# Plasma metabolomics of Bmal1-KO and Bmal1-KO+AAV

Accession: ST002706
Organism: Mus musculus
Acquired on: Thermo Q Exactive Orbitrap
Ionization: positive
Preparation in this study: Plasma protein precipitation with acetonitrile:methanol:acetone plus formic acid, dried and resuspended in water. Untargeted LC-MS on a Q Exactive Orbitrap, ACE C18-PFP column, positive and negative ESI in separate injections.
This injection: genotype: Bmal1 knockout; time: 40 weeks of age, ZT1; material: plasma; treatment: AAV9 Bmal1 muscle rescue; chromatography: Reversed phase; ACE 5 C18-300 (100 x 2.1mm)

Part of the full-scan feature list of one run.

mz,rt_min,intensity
199.068,0.81,1.6e5
103.087,0.81,1.3e5
78.067,0.81,1.2e5
478.618,0.81,1.1e5
448.666,0.81,1.1e5
392.706,0.81,1.1e5
260.052,0.82,2.8e5
186.827,0.82,2.5e5
422.655,0.82,2.3e5
413.980,0.82,2.0e5
471.938,0.82,1.6e5
424.652,0.82,1.4e5
239.051,0.82,1.2e5
480.615,0.82,1.2e5
446.669,0.82,1.1e5
320.716,0.82,1.1e5
271.965,0.82,1.1e5
354.024,0.82,7.9e5
143.054,0.82,6.2e5
287.000,0.82,5.7e5
220.105,0.82,5.7e5
229.979,0.82,2.7e5
280.992,0.82,2.7e5
411.981,0.82,2.6e5
234.988,0.82,2.4e5
451.090,0.82,1.9e5
287.937,0.82,1.6e5
303.086,0.82,1.4e5
408.679,0.82,1.3e5
420.889,0.82,1.3e5
330.982,0.82,1.2e5
418.661,0.82,1.1e5
478.847,0.82,1.1e5
453.966,0.82,1.0e5
241.007,0.82,9.0e5
261.048,0.82,8.5e5
537.194,0.82,5.4e5
344.958,0.82,4.4e5
340.047,0.82,4.3e5
360.933,0.82,2.7e5
189.046,0.82,2.0e5
208.890,0.82,2.0e5
84.019,0.82,2.0e5
255.144,0.82,1.8e5
402.917,0.82,1.8e5
469.941,0.82,1.4e5
267.016,0.82,1.3e5
123.941,0.82,1.3e5
280.826,0.82,1.2e5
150.977,0.82,1.1e5
362.930,0.82,1.1e5
248.782,0.82,9.9e4
114.091,0.82,4.5e5
271.040,0.82,4.2e5
222.867,0.82,3.5e5
126.052,0.82,3.3e5
302.975,0.82,3.0e5
165.013,0.82,2.9e5
287.015,0.82,2.6e5
206.893,0.82,2.6e5
232.897,0.82,2.5e5
238.841,0.82,2.4e5
106.951,0.82,2.4e5
104.992,0.82,2.2e5
195.110,0.82,2.1e5
348.078,0.82,1.7e5
240.837,0.82,1.7e5
187.144,0.82,1.5e5
102.092,0.82,1.4e5
477.168,0.82,1.1e5
146.081,0.83,9.3e5
177.086,0.83,7.7e5
150.112,0.83,5.5e5
122.924,0.83,4.0e5
210.016,0.83,2.3e5
367.931,0.83,2.0e5
553.166,0.83,1.7e5
217.067,0.83,1.7e5
418.891,0.83,1.3e5
100.994,0.83,1.2e5
234.893,0.83,1.2e5
204.009,0.83,7.3e5
252.014,0.83,5.5e5
293.998,0.83,5.4e5
90.977,0.83,5.1e5
173.128,0.83,4.3e5
278.024,0.83,4.0e5
271.026,0.83,3.7e5
351.956,0.83,2.5e5
353.954,0.83,2.1e5
309.972,0.83,2.0e5
216.921,0.83,2.0e5
346.957,0.83,2.0e5
211.083,0.83,1.6e5
427.887,0.83,1.4e5
369.927,0.83,1.4e5
135.003,0.83,1.4e5
404.915,0.83,1.3e5
411.913,0.83,1.1e5
409.915,0.83,1.1e5
148.935,0.83,1.1e5
164.909,0.83,1.0e5
189.038,0.83,9.9e4
189.134,0.83,5.7e5
328.983,0.83,2.9e5
181.008,0.83,2.1e5
335.983,0.83,1.8e5
212.139,0.83,1.4e5
282.823,0.83,1.2e5
143.118,0.84,9.1e5
267.145,0.84,2.4e5
225.990,0.84,1.9e5
196.982,0.84,1.7e5
184.058,0.84,1.3e5
337.980,0.84,1.1e5
337.052,0.84,1.0e5
189.073,0.84,4.3e5
131.010,0.84,1.6e5
320.130,0.84,1.6e5
187.107,0.84,1.4e5
141.065,0.84,1.4e5
230.150,0.84,1.1e5
331.110,0.84,9.9e4
113.071,0.85,2.8e5
315.163,0.85,2.7e5
306.213,0.85,2.5e5
177.099,0.85,1.5e5
201.037,0.85,1.4e5
133.097,0.85,1.0e5
93.055,0.85,9.5e5
75.045,0.85,6.2e5
309.129,0.85,2.3e5
185.055,0.85,1.5e5
292.197,0.85,1.4e5
381.078,0.85,1.3e5
312.152,0.85,1.2e5
177.007,0.85,1.2e5
260.195,0.85,1.1e5
400.091,0.85,1.1e5
350.943,0.85,9.9e4
306.961,0.85,1.2e5
321.078,0.85,1.6e5
155.081,0.85,1.4e5
72.045,0.85,1.1e5
134.081,0.86,6.6e5
188.175,0.86,5.9e5
249.003,0.86,2.9e5
130.086,0.86,2.6e5
233.076,0.86,2.5e5
365.104,0.86,2.4e5
270.939,0.86,2.3e5
134.118,0.86,2.0e5
392.864,0.86,1.9e5
348.946,0.86,1.8e5
113.060,0.86,1.5e5
171.137,0.86,1.2e5
334.905,0.86,7.8e5
336.902,0.86,5.7e5
234.962,0.86,5.3e5
320.928,0.86,4.4e5
375.099,0.86,4.0e5
262.970,0.86,4.0e5
413.055,0.86,3.4e5
290.988,0.86,3.1e5
294.918,0.86,3.1e5
275.014,0.86,2.8e5
397.118,0.86,1.8e5
394.861,0.86,1.7e5
391.072,0.86,1.6e5
441.036,0.86,1.6e5
367.157,0.86,1.5e5
168.043,0.86,1.4e5
189.015,0.86,1.3e5
292.985,0.86,1.3e5
429.028,0.86,1.0e5
254.965,0.86,8.7e5
292.921,0.86,5.7e5
240.988,0.86,4.4e5
397.081,0.86,3.9e5
361.095,0.86,3.9e5
350.879,0.86,3.3e5
399.013,0.86,2.7e5
352.877,0.86,2.7e5
182.029,0.86,2.5e5
163.111,0.86,2.3e5
143.031,0.86,2.1e5
190.025,0.86,2.1e5
397.035,0.86,1.9e5
375.136,0.86,1.8e5
343.160,0.86,1.8e5
370.882,0.86,1.7e5
339.076,0.86,1.6e5
376.889,0.86,1.4e5
338.900,0.86,1.4e5
205.999,0.86,1.3e5
410.835,0.86,1.3e5
378.886,0.86,1.1e5
119.083,0.87,7.0e5
318.931,0.87,6.9e5
85.029,0.87,5.6e5
